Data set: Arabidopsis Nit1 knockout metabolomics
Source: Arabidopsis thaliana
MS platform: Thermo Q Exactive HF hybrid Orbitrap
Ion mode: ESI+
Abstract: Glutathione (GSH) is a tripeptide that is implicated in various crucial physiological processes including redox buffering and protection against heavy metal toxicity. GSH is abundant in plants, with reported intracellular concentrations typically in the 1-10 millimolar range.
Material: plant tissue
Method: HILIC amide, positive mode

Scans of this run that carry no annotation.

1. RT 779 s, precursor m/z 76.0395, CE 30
strong (>30%): 58.0656 67.9303 68.1536 69.6732 76.0398

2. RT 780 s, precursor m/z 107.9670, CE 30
strong (>30%): 70.0733 80.0497 80.9730

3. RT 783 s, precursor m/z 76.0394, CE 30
strong (>30%): 58.0657 61.8055 76.0398

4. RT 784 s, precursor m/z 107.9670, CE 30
strong (>30%): 51.1436 62.3175 80.0495 88.8815

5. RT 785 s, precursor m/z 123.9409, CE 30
strong (>30%): 61.9519 71.0654 96.0449

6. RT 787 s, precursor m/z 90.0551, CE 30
strong (>30%): 72.0810
medium (5-30%): 90.0549

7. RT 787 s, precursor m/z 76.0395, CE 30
strong (>30%): 58.0652 76.0393
medium (5-30%): 54.5878 57.5857 73.7747

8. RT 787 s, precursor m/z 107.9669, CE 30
strong (>30%): 61.7864 80.0496

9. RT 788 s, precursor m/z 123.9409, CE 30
strong (>30%): 81.0874 110.0051

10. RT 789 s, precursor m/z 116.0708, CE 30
strong (>30%): 70.0653 116.0708

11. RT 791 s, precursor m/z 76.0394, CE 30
strong (>30%): 58.0656 67.8736 76.0395

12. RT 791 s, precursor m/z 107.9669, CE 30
strong (>30%): 61.2385 80.0495 81.3574 85.7616

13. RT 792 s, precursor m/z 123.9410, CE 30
strong (>30%): 80.0496 89.0115 96.0443

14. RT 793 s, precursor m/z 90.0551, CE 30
strong (>30%): 72.0810
medium (5-30%): 90.0549

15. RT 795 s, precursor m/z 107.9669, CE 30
strong (>30%): 76.0691 80.0496

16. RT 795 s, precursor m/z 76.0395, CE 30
strong (>30%): 58.0656 76.0393

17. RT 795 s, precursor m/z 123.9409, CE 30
strong (>30%): 80.0497 96.0446

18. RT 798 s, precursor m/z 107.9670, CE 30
strong (>30%): 65.5829 80.0497

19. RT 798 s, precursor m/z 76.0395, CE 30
strong (>30%): 58.0656 76.0398
medium (5-30%): 57.9235 58.4803 62.5419 67.1652

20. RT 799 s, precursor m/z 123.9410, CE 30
strong (>30%): 54.0184 66.9407 80.0496 95.0607 96.0443 96.9692

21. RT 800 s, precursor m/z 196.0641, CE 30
strong (>30%): 196.0645
medium (5-30%): 81.0701 84.0445 95.0858

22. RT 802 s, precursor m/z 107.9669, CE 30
strong (>30%): 69.5747 70.2822 80.0493 98.9013

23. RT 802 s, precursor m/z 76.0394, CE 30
strong (>30%): 53.8960 58.0656 60.6136 73.8609 76.0393

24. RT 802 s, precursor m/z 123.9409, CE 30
strong (>30%): 83.0605 96.0445

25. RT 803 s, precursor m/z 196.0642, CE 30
strong (>30%): 196.0646
medium (5-30%): 81.0700 84.0445 95.0855

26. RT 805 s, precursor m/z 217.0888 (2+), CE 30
strong (>30%): 96.0527 142.9962 143.9993 160.0225 161.0261
medium (5-30%): 53.0390 57.0701 95.0491 105.0448 106.0480 217.0894
weak (<5%): 51.7052 58.0734 72.0807

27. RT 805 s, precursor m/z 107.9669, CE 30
strong (>30%): 80.0496

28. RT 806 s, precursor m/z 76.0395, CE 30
strong (>30%): 58.0652 76.0393

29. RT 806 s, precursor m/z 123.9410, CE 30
strong (>30%): 83.0608 96.0445

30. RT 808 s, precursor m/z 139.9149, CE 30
strong (>30%): 52.0729 71.8776 111.9975 116.9716

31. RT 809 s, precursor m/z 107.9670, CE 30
strong (>30%): 80.0499

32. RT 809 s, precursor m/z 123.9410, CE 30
strong (>30%): 62.0032 96.0446

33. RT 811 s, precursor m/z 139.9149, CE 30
strong (>30%): 79.5128 82.2301 82.9689 93.5165

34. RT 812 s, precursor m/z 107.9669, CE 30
strong (>30%): 69.9111 80.0494 105.9689

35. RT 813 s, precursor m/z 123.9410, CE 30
strong (>30%): 66.9694 80.0493

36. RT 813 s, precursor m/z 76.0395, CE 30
strong (>30%): 61.1839 76.0394

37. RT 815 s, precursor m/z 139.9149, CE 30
strong (>30%): 65.4271 85.9597 104.2343 108.3215 118.0174 133.7426

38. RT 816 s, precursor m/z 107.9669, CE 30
strong (>30%): 60.0926 80.0495 84.0952

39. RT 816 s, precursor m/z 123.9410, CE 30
strong (>30%): 67.0418 69.0967 96.0449

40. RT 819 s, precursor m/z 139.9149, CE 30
strong (>30%): 52.2773 64.8259 70.2897 81.0130 82.6216

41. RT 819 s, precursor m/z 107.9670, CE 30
strong (>30%): 59.6883 76.3418 80.0497

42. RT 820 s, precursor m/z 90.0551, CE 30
strong (>30%): 72.0809

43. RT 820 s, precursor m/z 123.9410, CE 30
strong (>30%): 53.8934 96.0444 110.9962

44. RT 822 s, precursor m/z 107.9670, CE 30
strong (>30%): 50.3438 55.2113 80.0498 84.5115

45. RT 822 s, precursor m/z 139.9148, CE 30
strong (>30%): 55.1611 89.3746

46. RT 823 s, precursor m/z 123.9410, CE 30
strong (>30%): 52.9485 96.0445

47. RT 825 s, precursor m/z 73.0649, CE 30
strong (>30%): 55.0546
medium (5-30%): 73.0648

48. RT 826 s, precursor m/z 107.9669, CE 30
strong (>30%): 80.0497

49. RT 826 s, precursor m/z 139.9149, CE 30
strong (>30%): 52.9956 62.7118 90.1079

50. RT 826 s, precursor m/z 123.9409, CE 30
strong (>30%): 80.0496 96.0445 110.0631

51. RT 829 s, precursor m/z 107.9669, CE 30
strong (>30%): 51.5805

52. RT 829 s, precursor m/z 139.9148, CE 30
strong (>30%): 57.1222 61.9013 67.6143 68.3511 72.8446 80.7351 121.8418 132.7352

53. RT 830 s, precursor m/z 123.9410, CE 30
strong (>30%): 124.0395 124.0868
medium (5-30%): 124.0764 124.1118

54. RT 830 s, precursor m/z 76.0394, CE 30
strong (>30%): 51.5507 76.0396

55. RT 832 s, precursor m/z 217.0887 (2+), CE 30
strong (>30%): 142.9962 143.9994 160.0223 161.0259
medium (5-30%): 57.0702 95.0495 96.0526 105.0445 106.0483 217.0885
weak (<5%): 53.0390 77.0393 77.1314 125.7595

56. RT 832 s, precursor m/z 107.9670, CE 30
strong (>30%): 80.0496 101.9067

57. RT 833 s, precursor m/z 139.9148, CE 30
strong (>30%): 105.8519 116.9724

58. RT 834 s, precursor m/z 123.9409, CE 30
strong (>30%): 83.0603 96.0444 105.8774 109.1101

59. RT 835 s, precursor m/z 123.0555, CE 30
strong (>30%): 123.0555
medium (5-30%): 80.0497

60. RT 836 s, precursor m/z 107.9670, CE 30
strong (>30%): 74.4730 80.0496 85.1770 102.4402

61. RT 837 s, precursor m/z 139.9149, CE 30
strong (>30%): 53.4574 63.6493 83.6035 115.9164 120.2743

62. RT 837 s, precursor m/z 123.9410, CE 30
strong (>30%): 96.0443

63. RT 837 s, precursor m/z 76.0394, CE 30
strong (>30%): 54.9243 76.0396

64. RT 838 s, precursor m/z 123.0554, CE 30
strong (>30%): 123.0554
medium (5-30%): 80.0496

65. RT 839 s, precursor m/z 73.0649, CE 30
strong (>30%): 55.0546
medium (5-30%): 73.0650

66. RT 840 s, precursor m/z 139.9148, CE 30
strong (>30%): 52.9165 107.1445 125.1225 135.4766

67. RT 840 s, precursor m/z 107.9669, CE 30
strong (>30%): 62.8244 77.1774 80.0498 96.2736

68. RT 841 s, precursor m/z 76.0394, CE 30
strong (>30%): 76.0395
medium (5-30%): 75.0343

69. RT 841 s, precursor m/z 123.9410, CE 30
strong (>30%): 62.0605 66.0595 80.0497 91.9673 96.0446

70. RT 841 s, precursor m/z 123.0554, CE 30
strong (>30%): 123.0555
medium (5-30%): 80.0497

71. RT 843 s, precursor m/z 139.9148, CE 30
strong (>30%): 52.7564 54.4612 69.2312 76.8623 116.9717 122.0931

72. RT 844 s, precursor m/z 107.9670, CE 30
strong (>30%): 77.3209 80.0497 103.5978

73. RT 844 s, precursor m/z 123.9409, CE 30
strong (>30%): 69.0332 73.9445 79.0190

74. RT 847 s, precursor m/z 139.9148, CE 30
strong (>30%): 51.6870 63.2027 64.0698 64.1913 71.0518 107.4024

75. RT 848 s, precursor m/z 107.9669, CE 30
strong (>30%): 80.0497 88.2526 90.2329

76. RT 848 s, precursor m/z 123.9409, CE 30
strong (>30%): 96.0441

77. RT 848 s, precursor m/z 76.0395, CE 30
strong (>30%): 58.0657 76.0392

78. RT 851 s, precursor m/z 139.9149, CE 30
strong (>30%): 53.2081 54.6902 68.4286 71.7314 125.6295

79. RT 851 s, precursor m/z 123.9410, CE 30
strong (>30%): 54.9588 78.1057 80.0490

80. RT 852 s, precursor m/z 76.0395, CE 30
strong (>30%): 58.0658 59.4451 76.0393

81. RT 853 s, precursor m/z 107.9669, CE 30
strong (>30%): 57.9575 80.0496

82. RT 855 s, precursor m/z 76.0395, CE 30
strong (>30%): 58.0655 69.1715 76.0394

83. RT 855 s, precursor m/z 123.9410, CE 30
strong (>30%): 50.6645 51.6291 56.6200 58.7750 66.2224 86.8160 92.6711

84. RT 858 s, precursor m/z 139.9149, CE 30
strong (>30%): 116.9722 135.9148

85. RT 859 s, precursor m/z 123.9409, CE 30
strong (>30%): 56.9677 80.0494 96.0438 96.0809

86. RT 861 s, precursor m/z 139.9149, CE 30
strong (>30%): 70.0531 87.0320 119.8704 129.9799

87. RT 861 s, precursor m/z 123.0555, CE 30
strong (>30%): 123.0555
medium (5-30%): 80.0497

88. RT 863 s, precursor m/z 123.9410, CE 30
strong (>30%): 96.0445

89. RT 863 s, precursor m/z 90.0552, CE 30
strong (>30%): 72.0810
medium (5-30%): 90.0554

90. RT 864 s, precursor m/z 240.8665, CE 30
strong (>30%): 139.9149
medium (5-30%): 196.0638 218.3598
weak (<5%): 53.9611 56.5112 80.7603

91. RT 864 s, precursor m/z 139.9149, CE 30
strong (>30%): 77.6375 116.9719 120.0619
